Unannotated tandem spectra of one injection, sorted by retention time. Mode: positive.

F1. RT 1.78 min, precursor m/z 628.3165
      m/z intensità
===================
  111.053         4
  134.072         4
  172.091         3
  183.082         3
  206.099         6
  209.057         5
  216.085       100
  217.088        15
  226.084         9
  234.096        10
  244.118        14
  282.114         5
  339.175         4
  413.215         7

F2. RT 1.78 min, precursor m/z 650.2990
      m/z intensità
===================
  332.092         1
  390.141         1
  404.120         1
  435.198         1
  523.198         1
  544.217         1
  594.268         1
  650.299       100

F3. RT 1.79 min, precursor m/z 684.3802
      m/z intensità
===================
   99.015        20
  164.085       100
  165.088        12
  262.130        10
  290.126        80
  291.130        15
  417.231        13
  418.236         3

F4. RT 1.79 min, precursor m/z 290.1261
      m/z intensità
===================
   99.014        69
  130.980         4
  149.060         7
  164.085       100
  165.086        14

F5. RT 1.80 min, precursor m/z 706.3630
      m/z intensità
===================
  312.109         4
  313.111         1
  344.131         1
  417.223         6
  438.230         1
  524.307         4
  525.313         1
  542.242         2
  644.012         1
  650.300         5
  651.302         3
  652.295         1
  667.269         1
  706.364       100

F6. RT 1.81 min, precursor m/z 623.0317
      m/z intensità
===================
  216.084         9
  289.931         7
  331.943        10
  351.951         7
  393.964        21
  413.971        14
  415.966        13
  455.983        19
  475.990        21
  477.986        35
  540.004        90
  541.007        10
  558.015        30
  623.032       100

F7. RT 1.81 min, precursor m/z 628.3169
      m/z intensità
===================
  111.053         4
  134.071         3
  206.099         5
  209.056         3
  216.085       100
  217.088        16
  226.085         8
  234.096         9
  244.118        15
  245.120         3
  282.115         5
  339.175         4
  413.216         8
  515.229         4

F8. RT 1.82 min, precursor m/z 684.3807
      m/z intensità
===================
   99.015        18
  164.085       100
  165.089        12
  262.129         9
  263.134         2
  290.127        73
  291.130        15
  417.232        11
  418.235         3

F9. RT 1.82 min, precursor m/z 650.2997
      m/z intensità
===================
  390.138         1
  404.124         1
  523.196         1
  544.218         1
  594.269         1
  650.298       100

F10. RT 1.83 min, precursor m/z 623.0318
      m/z intensità
===================
  289.931         6
  331.944        10
  351.951         6
  393.964        20
  413.971        12
  415.966        12
  455.983        17
  457.978         6
  475.989        20
  477.985        33
  540.004        81
  541.006        10
  558.015        26
  623.032       100

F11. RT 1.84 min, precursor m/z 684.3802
      m/z intensità
===================
   99.015        22
  164.085       100
  165.088        14
  262.130         9
  290.126        77
  291.130        14
  417.232        12
  418.233         3

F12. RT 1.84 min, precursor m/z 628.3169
      m/z intensità
===================
  111.052         4
  134.071         4
  206.099         5
  209.057         5
  216.084       100
  217.088        14
  226.084         9
  234.097        10
  244.118        15
  245.123         3
  282.115         7
  339.176         3
  413.217        10
  515.232         3

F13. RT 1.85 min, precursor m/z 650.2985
      m/z intensità
===================
  390.140         2
  404.118         1
  435.198         1
  544.216         1
  594.267         1
  650.299       100

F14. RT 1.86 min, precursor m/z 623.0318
      m/z intensità
===================
  216.085         6
  289.931         7
  331.944        11
  351.951         8
  393.963        20
  413.971        12
  415.966        11
  455.983        17
  475.990        19
  477.985        34
  540.004        91
  541.007        10
  558.015        30
  623.032       100

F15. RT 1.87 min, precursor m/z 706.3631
      m/z intensità
===================
  198.039         3
  214.034         2
  215.067         3
  225.055         3
  312.111         5
  417.224         5
  524.305         2
  525.313         1
  542.230         1
  644.010         2
  645.012         1
  650.295         3
  651.308         1
  706.363       100

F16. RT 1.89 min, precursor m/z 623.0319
      m/z intensità
===================
  289.931         7
  331.944        12
  351.951         9
  393.964        21
  413.970        14
  415.966        13
  455.982        17
  457.979         5
  475.990        20
  477.985        35
  540.004        92
  541.005        10
  558.015        29
  623.032       100

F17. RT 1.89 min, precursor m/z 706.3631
      m/z intensità
===================
  198.041         3
  215.067         3
  225.054         4
  253.049         2
  312.111         3
  417.224         5
  418.232         2
  513.255         1
  524.307         3
  542.236         1
  644.012         2
  650.304         4
  651.301         2
  706.363       100

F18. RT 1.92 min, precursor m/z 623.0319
      m/z intensità
===================
  289.931         7
  331.944        11
  351.951         7
  393.963        21
  413.970        14
  415.966        13
  455.983        18
  457.978         5
  475.989        21
  477.986        34
  540.004        94
  541.006        10
  558.016        29
  623.032       100

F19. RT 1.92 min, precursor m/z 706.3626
      m/z intensità
===================
  198.038         1
  215.072         2
  225.053         2
  285.118         1
  312.114         3
  417.219         6
  524.311         3
  525.315         2
  644.007         8
  645.012         2
  650.304         2
  651.303         2
  706.364       100

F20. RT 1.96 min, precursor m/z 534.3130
      m/z intensità
===================
  154.060         2
  250.126         5
  251.130         2
  263.150         2
  264.144        15
  265.146         3
  345.208         2
  359.219         4
  377.229         4
  436.210         3
  462.252         2
  477.288         4
  478.284         2
  534.313       100

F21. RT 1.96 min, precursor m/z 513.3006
      m/z intensità
===================
   72.046         4
   86.065        10
  182.132         4
  196.152        23
  200.145         4
  224.154         3
  228.141         2
  271.150        12
  289.160         6
  387.092         3
  413.259         3
  484.334        11
  485.340         4
  513.299       100

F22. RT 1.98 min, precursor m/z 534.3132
      m/z intensità
===================
  154.060         4
  250.124        12
  264.145        14
  267.153         2
  345.206         4
  359.221         7
  363.219         2
  377.233         5
  406.251         2
  436.210         3
  450.216         4
  477.290         5
  534.311       100

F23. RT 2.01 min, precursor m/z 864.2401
      m/z intensità
===================
  126.065        58
  171.985        69
  186.093        32
  196.024        95
  214.036       100
  367.036        53
  580.176        34
  591.079        49
  593.075        35
  734.163        30
  768.244        38
  804.220        62
  806.218        37
  864.235        47

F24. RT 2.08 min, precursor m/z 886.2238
      m/z intensità
===================
  424.088         7
  622.021         6
  790.225        87
  791.227        40
  792.224        40
  793.226        18
  826.200        29
  827.193         9
  828.199        19
  850.248        51
  851.250        29
  852.248        26
  853.243        10
  886.222       100

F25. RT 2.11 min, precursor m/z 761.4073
      m/z intensità
===================
   99.014        19
  134.071        41
  135.073         4
  232.117         8
  233.119         3
  260.114       100
  261.117        16
  421.207         7
  422.213         4
  633.362         7
  634.367         3

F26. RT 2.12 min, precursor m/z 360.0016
      m/z intensità
===================
   81.037        29
   82.033        26
   91.025        37
   95.053        28
  105.039        29
  119.060        39
  123.003        25
  137.019        26
  140.030        31
  143.060        30
  152.030        32
  166.047        29
  301.166        40
  328.198       100

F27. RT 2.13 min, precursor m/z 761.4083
      m/z intensità
===================
   99.015        21
  134.072        43
  135.074         4
  232.116         9
  260.114       100
  261.117        22
  262.121         2
  421.205        10
  422.216         3
  633.365         8
  634.365         3

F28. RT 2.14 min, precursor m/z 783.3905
      m/z intensità
===================
  514.266         2
  524.268         6
  622.023         2
  779.480         3
  780.478         4
  783.391       100

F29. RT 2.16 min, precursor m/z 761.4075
      m/z intensità
===================
   99.014        16
  134.071        38
  135.074         5
  232.118        14
  260.114       100
  261.117        17
  421.207         8
  422.217         2
  633.362         7
  634.372         2

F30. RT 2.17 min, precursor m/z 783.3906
      m/z intensità
===================
  514.262         2
  515.262         2
  524.267         4
  525.268         2
  779.490         1
  780.476         4
  781.498         2
  783.390       100

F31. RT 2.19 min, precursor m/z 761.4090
      m/z intensità
===================
   99.014        16
  134.072        42
  135.076         3
  232.118        10
  260.114       100
  261.118        15
  421.206         6
  422.208         3
  633.368         6

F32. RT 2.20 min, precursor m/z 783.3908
      m/z intensità
===================
  514.263         3
  524.259         9
  686.367         2
  780.483         3
  783.391       100

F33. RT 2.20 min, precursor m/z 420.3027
      m/z intensità
===================
  114.100        13
  148.987         3
  331.206         3
  420.303       100

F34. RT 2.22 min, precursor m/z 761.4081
      m/z intensità
===================
   99.015        20
  134.072        34
  135.075         3
  232.118        11
  260.114       100
  261.118        16
  421.206         9
  422.210         3
  633.363         6
  634.367         3

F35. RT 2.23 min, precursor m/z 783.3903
      m/z intensità
===================
  514.270         4
  622.042         3
  779.475         3
  780.479         4
  783.389       100

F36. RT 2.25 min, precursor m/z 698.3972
      m/z intensità
===================
   99.014        18
  164.085       100
  165.087        11
  224.147         5
  262.131        14
  263.134         3
  290.126        99
  291.129        18
  417.232        23
  418.236         7
  544.338         2

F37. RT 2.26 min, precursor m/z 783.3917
      m/z intensità
===================
  444.193         6
  514.266         4
  524.264         7
  525.264         4
  622.025         5
  779.471         5
  783.388       100

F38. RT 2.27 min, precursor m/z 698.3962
      m/z intensità
===================
   99.015        22
  164.085       100
  165.088        11
  224.149         3
  262.130        11
  290.126        91
  291.129        16
  417.232        19
  418.234         4

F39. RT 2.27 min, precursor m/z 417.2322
      m/z intensità
===================
   99.015        21
  121.039         6
  149.065         2
  164.085       100
  165.088        14
  262.128         3
  290.127        14

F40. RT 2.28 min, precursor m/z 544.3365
      m/z intensità
===================
   99.015        27
  100.017         2
  128.081         7
  156.081         6
  164.085       100
  165.089        16
  224.149        16
  225.152         3
  262.129        12
  264.138         3
  283.185         4
  290.126        50
  291.130        10
  417.231         6

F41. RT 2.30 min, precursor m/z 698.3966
      m/z intensità
===================
   99.014        19
  164.085       100
  165.088        12
  224.148         3
  262.129        13
  290.126        98
  291.130        18
  417.232        21
  418.235         6
  544.337         2

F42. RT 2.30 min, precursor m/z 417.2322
      m/z intensità
===================
   99.015        25
  100.018         2
  121.038         4
  149.062         2
  164.085       100
  165.088        12
  262.130         3
  290.125         9

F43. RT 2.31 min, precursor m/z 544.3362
      m/z intensità
===================
   99.015        24
  100.019         2
  128.081         5
  156.079         5
  164.085       100
  165.087        12
  224.147        16
  225.150         3
  262.130         9
  290.126        50
  291.129         9
  417.233         5
  446.299         2

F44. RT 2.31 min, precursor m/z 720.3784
      m/z intensità
===================
  282.075         1
  312.109         4
  313.111         1
  431.240         4
  432.243         1
  437.179         1
  622.343         1
  720.378       100

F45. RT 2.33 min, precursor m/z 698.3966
      m/z intensità
===================
   99.015        19
  164.085       100
  165.088        11
  224.148         3
  262.130        11
  290.126        94
  291.130        17
  292.132         2
  417.232        20
  418.235         5
  544.336         2

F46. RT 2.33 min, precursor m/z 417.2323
      m/z intensità
===================
   99.014        23
  121.038         2
  164.085       100
  165.089        14
  262.130         3
  290.126        11

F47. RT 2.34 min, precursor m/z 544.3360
      m/z intensità
===================
   99.015        22
  128.082         4
  156.080         6
  164.085       100
  165.088        12
  224.148        15
  225.150         2
  262.130         7
  283.191         2
  290.126        55
  291.130         8
  417.232         5

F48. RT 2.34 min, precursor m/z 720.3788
      m/z intensità
===================
  312.110         4
  313.112         1
  368.665         1
  431.240         5
  432.242         1
  556.255         1
  622.342         1
  720.379       100

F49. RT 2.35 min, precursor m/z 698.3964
      m/z intensità
===================
   99.015        19
  164.085       100
  165.088        11
  224.148         4
  262.130        11
  263.133         2
  290.126        94
  291.130        17
  417.232        19
  418.236         5
  544.336         2

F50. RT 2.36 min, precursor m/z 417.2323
      m/z intensità
===================
   99.015        21
  121.039         3
  149.060         2
  164.085       100
  165.088        12
  262.130         2
  290.127        11

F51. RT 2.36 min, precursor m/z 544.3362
      m/z intensità
===================
   99.014        23
  128.081         4
  156.079         7
  164.085       100
  165.088        13
  224.148        16
  225.151         2
  262.131         7
  290.126        48
  291.129         9
  417.232         5

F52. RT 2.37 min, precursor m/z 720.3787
      m/z intensità
===================
  312.110         4
  313.112         1
  431.239         5
  432.243         1
  556.256         1
  622.341         1
  720.378       100

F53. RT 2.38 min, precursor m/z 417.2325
      m/z intensità
===================
   99.015        20
  121.038         3
  164.085       100
  165.089        12
  262.129         3
  290.126        10

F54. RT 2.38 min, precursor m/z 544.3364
      m/z intensità
===================
   99.015        20
  128.081         5
  156.079         6
  164.085       100
  165.089        11
  224.147        15
  262.130         6
  283.190         2
  290.126        51
  291.129         8
  417.231         4

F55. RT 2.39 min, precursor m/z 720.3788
      m/z intensità
===================
  291.156         1
  312.110         5
  313.114         1
  368.665         1
  400.196         1
  431.240         5
  432.243         1
  556.256         1
  622.338         1
  720.378       100

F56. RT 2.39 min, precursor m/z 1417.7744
      m/z intensità
===================
  720.379       100
  721.382        40
  722.382        13
  723.383         3

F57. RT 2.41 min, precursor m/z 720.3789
      m/z intensità
===================
  291.154         1
  312.110         5
  313.113         1
  431.240         5
  432.242         1
  622.339         1
  720.379       100

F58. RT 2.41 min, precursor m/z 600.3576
      m/z intensità
===================
  100.084         4
  128.081       100
  129.085         6
  156.079        82
  157.082         8
  164.085        16
  182.168         4
  255.193         3
  283.189        25
  284.194         4
  446.297        15
  447.296         7

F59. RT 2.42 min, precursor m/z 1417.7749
      m/z intensità
===================
  720.378       100
  721.382        40
  722.382        13
  723.380         3

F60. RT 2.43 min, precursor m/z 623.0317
      m/z intensità
===================
  289.931         6
  331.943        10
  351.950         8
  393.963        21
  413.970        13
  415.966        12
  455.982        19
  457.979         6
  475.989        20
  477.985        35
  540.004        89
  541.006         9
  558.014        30
  623.031       100

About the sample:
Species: Moorena bouillonii
Instrument: impact HD
This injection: setting: American Samoa; shrimp association: shrimp; material: cyanobacterial biomass; extract: dichloromethane-methanol (2:1); latitude and longitude as deposited: 14.33 S, 170.80 W
Project: Moorena bouillonii extracts
Repository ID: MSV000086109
